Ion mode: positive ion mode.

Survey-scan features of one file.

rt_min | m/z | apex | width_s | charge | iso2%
7.13 | 341.266 | 7.7e3 | 2 | - | -
7.13 | 441.512 | 7.6e3 | 2 | - | -
7.13 | 273.646 | 6.5e3 | 3 | - | -
7.13 | 229.139 | 6.4e3 | 6 | - | -
7.13 | 457.271 | 6.3e3 | 3 | 1 | -
7.13 | 503.244 | 3.9e3 | 3 | - | -
7.13 | 437.195 | 3.6e3 | 5 | - | -
7.13 | 530.322 | 1.1e4 | 3 | - | -
7.13 | 367.321 | 4.9e3 | 3 | 1 | -
7.14 | 143.995 | 5.6e3 | 4 | - | -
7.14 | 490.331 | 4.5e3 | 3 | 1 | -
7.14 | 311.258 | 3.4e3 | 3 | - | -
7.15 | 425.266 | 1.7e4 | 3 | 1 | -
7.15 | 403.283 | 8.0e3 | 3 | 1 | -
7.15 | 217.104 | 5.6e3 | 8 | - | -
7.15 | 221.120 | 3.8e3 | 3 | - | -
7.15 | 294.672 | 1.7e4 | 4 | - | -
7.15 | 125.085 | 7.2e3 | 7 | - | -
7.15 | 184.004 | 4.9e3 | 7 | - | -
7.15 | 261.130 | 4.7e3 | 3 | - | -
7.15 | 255.945 | 3.8e3 | 3 | - | -
7.15 | 634.339 | 3.7e3 | 3 | 1 | -
7.16 | 239.966 | 3.3e3 | 3 | - | -
7.16 | 186.981 | 3.2e3 | 9 | - | -
7.16 | 337.105 | 3.4e3 | 8 | - | -
7.17 | 184.985 | 8.7e3 | 8 | - | -
7.17 | 472.358 | 3.6e3 | 9 | 1 | -
7.19 | 471.137 | 4.9e3 | 2 | - | -
7.19 | 354.287 | 4.3e3 | 11 | - | -
7.19 | 706.522 | 3.4e3 | 2 | 1 | -
7.20 | 282.635 | 1.5e4 | 9 | - | -
7.20 | 564.261 | 1.3e4 | 9 | - | -
7.20 | 409.167 | 9.8e3 | 3 | 1 | -
7.20 | 727.351 | 3.8e3 | 2 | - | -
7.20 | 357.146 | 9.5e3 | 4 | 1 | -
7.20 | 356.146 | 4.6e3 | 3 | - | -
7.20 | 509.304 | 4.2e3 | 2 | - | -
7.20 | 233.152 | 3.9e3 | 3 | - | -
7.21 | 303.546 | 1.1e4 | 2 | - | -
7.21 | 756.551 | 4.4e3 | 5 | - | -
7.21 | 189.164 | 3.7e3 | 3 | - | -
7.21 | 207.137 | 3.7e3 | 3 | - | -
7.21 | 221.154 | 3.6e3 | 3 | - | -
7.21 | 115.054 | 3.4e3 | 3 | - | -
7.21 | 128.062 | 3.2e3 | 3 | - | -
7.21 | 342.309 | 3.2e3 | 12 | - | -
7.21 | 267.210 | 1.9e4 | 3 | 1 | -
7.21 | 546.351 | 1.5e4 | 4 | 1 | -
7.21 | 806.497 | 1.1e4 | 2 | 1 | -
7.21 | 422.729 | 1.1e4 | 2 | 1 | 10
7.21 | 809.583 | 9.0e3 | 5 | - | -
7.21 | 414.738 | 5.5e3 | 3 | 2 | -
7.21 | 431.714 | 5.0e3 | 3 | 2 | -
7.21 | 247.167 | 3.8e3 | 3 | - | -
7.21 | 811.597 | 3.7e3 | 6 | 1 | -
7.22 | 450.330 | 1.1e4 | 3 | - | -
7.22 | 790.525 | 4.7e3 | 2 | - | -
7.22 | 273.156 | 3.1e3 | 5 | - | -
7.22 | 392.292 | 1.6e4 | 4 | 1 | -
7.22 | 735.415 | 1.1e4 | 3 | 1 | -
7.22 | 265.166 | 1.0e4 | 3 | 2 | -
7.22 | 567.279 | 6.5e3 | 3 | - | -
7.22 | 244.654 | 6.4e3 | 4 | 2 | -
7.22 | 513.264 | 5.9e3 | 3 | 2 | -
7.22 | 736.936 | 5.6e3 | 3 | 2 | -
7.22 | 300.289 | 3.5e3 | 3 | - | -
7.23 | 931.647 | 1.9e4 | 2 | 1 | 16
7.23 | 468.002 | 1.9e4 | 1 | - | -
7.23 | 484.250 | 1.8e4 | 5 | - | -
7.23 | 477.314 | 1.7e4 | 3 | 2 | -
7.23 | 466.942 | 1.5e4 | 2 | - | -
7.23 | 502.260 | 1.2e4 | 5 | 1 | -
7.23 | 469.116 | 8.6e3 | 2 | - | -
7.23 | 987.568 | 8.0e3 | 3 | 1 | 50
7.23 | 953.619 | 7.5e3 | 3 | 1 | 33
7.23 | 423.286 | 6.8e3 | 3 | - | -
7.23 | 244.651 | 6.7e3 | 3 | 2 | -
7.23 | 471.832 | 6.5e3 | 2 | - | -
7.23 | 283.137 | 6.3e3 | 7 | - | -
7.23 | 504.777 | 5.9e3 | 4 | 1 | -
7.23 | 926.550 | 5.8e3 | 3 | 1 | -
7.23 | 716.597 | 5.7e3 | 2 | - | -
7.23 | 975.608 | 5.4e3 | 3 | 1 | -
7.23 | 563.271 | 4.5e3 | 4 | - | -
7.23 | 507.239 | 4.2e3 | 5 | - | -
7.23 | 991.573 | 4.2e3 | 4 | 1 | -
7.23 | 479.246 | 3.9e3 | 5 | - | -
7.23 | 561.251 | 3.6e3 | 5 | 1 | -
7.23 | 908.541 | 3.5e3 | 3 | 1 | -
7.23 | 487.303 | 3.4e3 | 2 | - | -
7.23 | 717.585 | 3.4e3 | 2 | - | -
7.23 | 425.300 | 3.3e3 | 2 | - | -
7.24 | 253.652 | 1.6e4 | 4 | 2 | -
7.24 | 261.646 | 1.1e4 | 5 | - | -
7.24 | 463.257 | 6.9e3 | 5 | 1 | -
7.24 | 567.271 | 6.9e3 | 6 | - | -
7.24 | 388.393 | 4.8e3 | 3 | 1 | -
7.24 | 762.587 | 4.7e3 | 12 | - | -
7.24 | 496.285 | 4.5e3 | 3 | 2 | -
7.24 | 274.171 | 4.4e3 | 5 | - | -
7.24 | 565.264 | 4.1e3 | 8 | - | -
7.24 | 525.262 | 3.5e3 | 3 | - | -
7.24 | 604.201 | 3.4e3 | 5 | 1 | -
7.24 | 254.641 | 3.1e3 | 4 | - | -
7.24 | 282.143 | 7.5e3 | 4 | - | -
7.24 | 551.288 | 4.0e3 | 3 | - | -
7.25 | 725.554 | 1.8e4 | 5 | 1 | -
7.25 | 798.537 | 3.6e3 | 5 | 1 | -
7.25 | 727.569 | 1.5e4 | 5 | 1 | 8
7.25 | 810.592 | 9.8e3 | 6 | - | -
7.25 | 835.663 | 9.0e3 | 5 | 1 | 19
7.25 | 534.303 | 8.0e3 | 4 | 1 | 24
7.25 | 867.541 | 7.4e3 | 5 | 1 | -
7.25 | 784.572 | 5.9e3 | 5 | - | -
7.25 | 273.663 | 3.9e3 | 3 | - | -
7.26 | 808.580 | 2.1e4 | 5 | - | -
7.26 | 828.546 | 5.7e3 | 6 | 1 | 19
7.26 | 733.400 | 4.7e3 | 3 | 1 | -
7.26 | 274.673 | 4.2e3 | 4 | 2 | -
7.26 | 893.559 | 3.3e3 | 5 | - | -
7.26 | 271.616 | 3.2e3 | 6 | - | -
7.26 | 341.305 | 1.3e4 | 14 | - | -
7.27 | 445.122 | 5.2e3 | 3 | 1 | -
7.27 | 282.277 | 4.0e3 | 4 | - | -
7.27 | 374.299 | 3.2e3 | 5 | - | -
7.27 | 485.111 | 1.5e4 | 3 | 1 | 26
7.27 | 354.293 | 4.0e3 | 5 | - | -
7.28 | 482.419 | 1.2e4 | 3 | 1 | -
7.29 | 317.179 | 2.1e4 | 3 | 1 | -
7.29 | 335.151 | 1.2e4 | 5 | 1 | -
7.29 | 261.223 | 6.3e3 | 2 | - | -
7.29 | 104.107 | 6.2e3 | 7 | - | -
7.29 | 301.202 | 4.7e3 | 3 | 1 | -
7.29 | 509.303 | 3.5e3 | 8 | - | -
7.30 | 428.339 | 4.4e3 | 3 | - | -
7.31 | 751.411 | 1.3e4 | 3 | 1 | 11
7.31 | 265.650 | 6.1e3 | 4 | 2 | -
7.31 | 214.918 | 4.9e3 | 11 | - | -
7.31 | 229.139 | 4.4e3 | 8 | - | -
7.31 | 184.002 | 3.5e3 | 12 | - | -
7.32 | 514.326 | 1.6e4 | 4 | - | -
7.32 | 487.246 | 3.1e3 | 3 | - | -
7.32 | 383.278 | 3.1e3 | 22 | - | -
7.33 | 245.227 | 6.5e3 | 3 | 1 | -
7.33 | 263.237 | 1.4e4 | 3 | 1 | -
7.33 | 377.265 | 1.3e4 | 3 | 1 | -
7.33 | 337.275 | 1.2e4 | 3 | - | -
7.33 | 439.234 | 9.4e3 | 3 | 1 | -
7.33 | 355.283 | 7.6e3 | 5 | 1 | -
7.33 | 340.392 | 6.4e3 | 4 | - | -
7.33 | 425.214 | 3.3e3 | 20 | - | -
7.34 | 445.334 | 3.1e3 | 6 | - | -
7.35 | 733.402 | 3.4e3 | 3 | 1 | -
7.36 | 752.519 | 3.4e3 | 12 | - | -
7.36 | 709.495 | 3.4e3 | 4 | - | -
7.37 | 125.086 | 8.4e3 | 8 | - | -
7.38 | 184.985 | 9.2e3 | 12 | - | -
7.38 | 450.299 | 4.1e3 | 3 | - | -
7.39 | 134.117 | 3.8e3 | 20 | - | -
7.39 | 143.959 | 6.6e3 | 13 | - | -
7.39 | 337.105 | 4.9e3 | 15 | - | -
7.39 | 494.323 | 4.8e3 | 3 | - | -
7.39 | 186.981 | 4.1e3 | 12 | - | -
7.39 | 305.246 | 3.2e3 | 3 | - | -
7.40 | 217.104 | 7.6e3 | 11 | - | -
7.40 | 494.316 | 4.6e3 | 4 | - | -
7.40 | 538.343 | 3.5e3 | 20 | - | -
7.40 | 361.234 | 1.6e4 | 17 | 1 | -
7.40 | 496.340 | 7.6e3 | 4 | 1 | -
7.40 | 437.195 | 4.2e3 | 11 | - | -
7.40 | 166.102 | 3.8e3 | 6 | - | -
7.40 | 762.599 | 3.3e3 | 2 | 1 | -
7.40 | 167.986 | 3.2e3 | 71 | - | -
7.41 | 735.415 | 2.1e4 | 3 | 1 | 11
7.41 | 185.116 | 6.2e3 | 20 | - | -
7.41 | 751.390 | 4.0e3 | 2 | 1 | -
7.42 | 472.362 | 4.0e3 | 9 | - | -
7.43 | 514.327 | 8.6e3 | 4 | - | -
7.43 | 538.384 | 7.4e3 | 3 | 1 | -
7.44 | 280.098 | 3.4e3 | 12 | - | -
7.45 | 493.321 | 1.9e4 | 4 | - | -
7.46 | 435.181 | 1.0e4 | 5 | 1 | -
7.46 | 452.171 | 4.7e3 | 3 | - | -
7.46 | 560.377 | 3.3e3 | 3 | - | -
7.46 | 808.579 | 2.3e4 | 3 | 1 | -
7.46 | 810.594 | 1.1e4 | 3 | 1 | -
7.46 | 383.166 | 1.0e4 | 3 | 1 | -
7.46 | 725.553 | 9.5e3 | 3 | 1 | -
7.46 | 727.566 | 9.1e3 | 3 | 1 | -
7.46 | 735.388 | 8.7e3 | 2 | 1 | 41
7.46 | 828.546 | 7.8e3 | 3 | 1 | -
7.46 | 259.170 | 6.7e3 | 3 | 1 | -
7.46 | 269.227 | 6.5e3 | 3 | 1 | -
7.46 | 389.176 | 5.5e3 | 3 | 1 | -
7.46 | 835.662 | 5.0e3 | 3 | 1 | -
7.46 | 245.154 | 5.0e3 | 3 | - | -
7.46 | 756.540 | 4.9e3 | 4 | - | -
7.46 | 723.430 | 4.7e3 | 3 | 1 | -
7.46 | 382.166 | 4.4e3 | 3 | - | -
7.46 | 467.119 | 4.2e3 | 3 | 1 | -
